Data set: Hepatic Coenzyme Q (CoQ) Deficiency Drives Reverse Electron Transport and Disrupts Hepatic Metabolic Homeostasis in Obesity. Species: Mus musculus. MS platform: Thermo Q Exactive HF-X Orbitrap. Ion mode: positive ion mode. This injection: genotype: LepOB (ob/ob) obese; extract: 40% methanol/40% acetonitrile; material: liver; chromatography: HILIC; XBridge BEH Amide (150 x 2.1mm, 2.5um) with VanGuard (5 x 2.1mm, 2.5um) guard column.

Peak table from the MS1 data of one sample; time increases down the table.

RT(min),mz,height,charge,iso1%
13.64,235.100,2.3e4,-,-
13.64,199.132,1.8e4,-,-
13.66,156.139,2.0e4,-,-
13.66,156.962,2.0e4,-,-
13.69,170.097,1.7e4,-,-
13.72,231.069,3.0e4,-,-
13.72,145.014,2.9e4,-,-
13.72,297.041,2.2e4,-,-
13.74,191.077,9.6e4,-,-
13.74,179.129,6.8e4,-,-
13.74,267.063,3.1e4,-,-
13.74,132.102,1.7e4,-,-
13.76,148.110,3.0e4,-,-
13.79,225.052,3.4e4,-,-
13.81,214.647,4.3e4,-,-
13.81,226.086,3.0e4,-,-
13.81,85.085,2.3e4,-,-
13.81,291.024,2.3e4,-,-
13.81,331.017,1.8e4,-,-
13.83,245.081,3.1e4,-,-
13.85,357.250,8.4e4,1,20
13.85,130.106,1.8e4,-,-
13.88,179.129,9.6e4,-,-
13.88,144.951,2.9e4,-,-
13.90,260.197,1.5e4,-,-
13.92,126.022,1.5e4,-,-
13.95,233.175,1.8e4,-,-
13.95,266.106,1.7e4,-,-
13.97,179.630,2.1e4,-,-
14.02,182.026,1.6e4,-,-
14.15,179.035,2.9e4,-,-
14.15,302.869,2.6e4,-,-
14.24,351.099,1.7e4,-,-
14.24,166.054,1.5e4,-,-
14.29,132.102,2.1e4,-,-
14.31,336.129,1.8e4,-,-
14.35,147.931,3.7e4,-,-
14.40,185.129,2.9e4,-,-
14.40,178.961,2.3e4,-,-
14.40,205.155,1.9e4,-,-
14.40,316.905,1.7e4,-,-
14.42,316.188,2.5e4,-,-
14.44,151.626,6.4e4,-,-
14.44,144.951,2.4e4,-,-
14.44,275.095,1.6e4,-,-
14.47,369.250,3.0e4,-,-
14.56,335.125,6.0e4,-,-
14.56,198.971,2.6e4,-,-
14.56,402.921,2.2e4,-,-
14.56,303.087,1.7e4,-,-
14.58,344.880,3.7e4,-,-
14.58,294.218,1.9e4,-,-
14.60,220.971,1.3e5,-,-
14.60,239.128,2.0e4,-,-
14.62,178.142,1.7e4,-,-
14.65,136.950,1.9e4,-,-
14.65,317.115,1.6e4,-,-
14.65,240.181,1.6e4,-,-
14.76,144.951,2.3e4,-,-
14.91,102.034,1.8e4,-,-
14.91,211.181,1.8e4,-,-
14.97,202.922,1.4e5,-,-
15.00,178.123,1.5e5,-,-
15.02,414.270,2.1e4,-,-
15.02,232.170,1.7e4,-,-
15.07,162.929,1.1e5,-,-
15.12,90.527,6.5e4,-,-
15.12,179.035,4.4e4,-,-
15.12,261.110,2.2e4,-,-
15.12,250.942,1.7e4,-,-
15.14,326.844,1.7e4,-,-
15.16,204.940,1.5e5,-,-
15.18,255.157,2.0e4,-,-
15.18,252.940,1.9e4,-,-
15.18,242.106,1.6e4,-,-
15.23,277.072,2.3e4,-,-
15.28,116.002,2.8e4,-,-
15.28,241.156,2.0e4,-,-
15.28,368.841,1.5e4,-,-
15.31,212.936,3.0e4,-,-
15.31,302.206,1.7e4,-,-
15.33,320.918,5.8e4,-,-
15.33,386.890,3.4e4,-,-
15.33,256.926,2.5e4,-,-
15.33,281.921,2.4e4,-,-
15.35,96.958,1.2e5,-,-
15.35,179.995,5.3e4,-,-
15.35,154.005,3.9e4,-,-
15.38,199.999,4.0e4,-,-
15.38,236.897,3.6e4,-,-
15.38,137.984,3.3e4,-,-
15.38,166.052,2.7e4,-,-
15.38,182.026,2.1e4,-,-
15.38,375.099,1.9e4,-,-
15.38,168.063,1.8e4,-,-
15.38,142.998,1.6e4,-,-
15.38,254.947,1.6e4,-,-
15.38,256.976,1.6e4,-,-
15.40,124.025,1.3e5,1,15
15.40,142.035,8.4e4,1,14
15.40,222.005,7.4e4,-,-
15.40,140.999,3.6e4,-,-
15.40,298.936,3.4e4,-,-
15.40,159.970,2.8e4,-,-
15.40,404.834,2.1e4,-,-
15.40,321.939,1.8e4,-,-
15.40,176.983,1.8e4,-,-
15.40,80.989,1.7e4,-,-
15.40,297.953,1.7e4,-,-
15.40,181.974,1.7e4,-,-
15.40,232.061,1.6e4,-,-
15.42,130.933,1.8e5,-,-
15.42,171.960,1.0e5,-,-
15.42,176.023,8.1e4,-,-
15.42,338.968,6.9e4,-,-
15.42,278.908,6.1e4,-,-
15.42,158.973,5.9e4,-,-
15.42,102.969,5.7e4,-,-
15.42,238.915,5.7e4,-,-
15.42,256.965,5.6e4,-,-
15.42,257.960,4.1e4,-,-
15.42,279.942,3.7e4,-,-
15.42,156.979,3.3e4,-,-
15.42,378.960,2.8e4,-,-
15.42,274.975,2.4e4,-,-
15.42,246.912,2.0e4,-,-
15.42,438.915,2.0e4,-,-
15.42,278.106,2.0e4,-,-
15.42,204.901,1.8e4,-,-
15.42,175.985,1.6e4,-,-
15.42,196.918,1.6e4,-,-
15.45,199.039,1.5e5,-,-
15.45,140.997,1.4e5,-,-
15.45,172.944,1.2e5,-,-
15.45,112.979,1.1e5,-,-
15.45,198.989,1.0e5,-,-
15.45,185.022,8.4e4,-,-
15.45,255.981,7.8e4,-,-
15.45,214.954,7.0e4,-,-
15.45,297.991,5.7e4,-,-
15.45,280.926,5.6e4,-,-
15.45,362.929,5.3e4,-,-
15.45,162.006,5.3e4,-,-
15.45,184.046,4.7e4,-,-
15.45,195.018,3.8e4,-,-
15.45,299.970,3.2e4,-,-
15.45,303.929,2.8e4,-,-
15.45,420.971,2.3e4,-,-
15.45,160.017,2.1e4,-,-
15.45,288.922,1.7e4,-,-
15.45,252.144,1.6e4,-,-
15.47,213.970,1.0e5,-,-
15.47,296.957,7.7e4,-,-
15.47,263.911,4.0e4,-,-
15.47,204.016,3.7e4,-,-
15.47,140.033,3.3e4,-,-
15.47,182.024,3.2e4,-,-
15.47,86.061,2.7e4,-,-
15.47,144.951,2.5e4,-,-
15.47,146.165,1.9e4,-,-
15.47,138.055,1.9e4,-,-
15.47,226.180,1.6e4,-,-
15.47,160.009,1.6e4,-,-
15.47,153.074,1.6e4,-,-
15.47,115.123,1.6e4,-,-
15.47,225.087,1.6e4,-,-
15.47,462.876,1.5e4,-,-
15.49,116.986,1.6e5,-,-
15.49,159.016,8.7e4,-,-
15.49,241.050,4.2e4,-,-
15.49,259.939,3.9e4,-,-
15.49,215.949,3.4e4,-,-
15.49,301.950,3.2e4,-,-
15.49,321.952,3.2e4,-,-
15.49,167.049,2.7e4,-,-
15.49,145.015,2.5e4,-,-
15.49,170.926,2.4e4,-,-
15.49,190.954,2.3e4,-,-
15.49,147.992,2.2e4,-,-
15.49,396.904,2.1e4,-,-
15.49,122.970,1.9e4,-,-
15.49,237.028,1.9e4,-,-
15.49,444.932,1.7e4,-,-
15.49,420.866,1.6e4,-,-
15.49,146.081,1.6e4,-,-
15.52,84.081,5.4e4,-,-
15.52,223.097,4.1e4,-,-
15.52,174.113,3.7e4,-,-
15.52,219.018,3.7e4,-,-
15.52,99.971,3.5e4,-,-
15.52,157.029,3.4e4,-,-
15.52,166.086,3.1e4,-,-
15.52,180.102,2.5e4,-,-
15.52,344.985,2.1e4,-,-
15.52,190.108,2.1e4,-,-
15.52,237.979,2.1e4,-,-
15.52,201.018,1.9e4,-,-
15.52,210.080,1.9e4,-,-
15.52,218.984,1.8e4,-,-
15.52,97.065,1.8e4,-,-
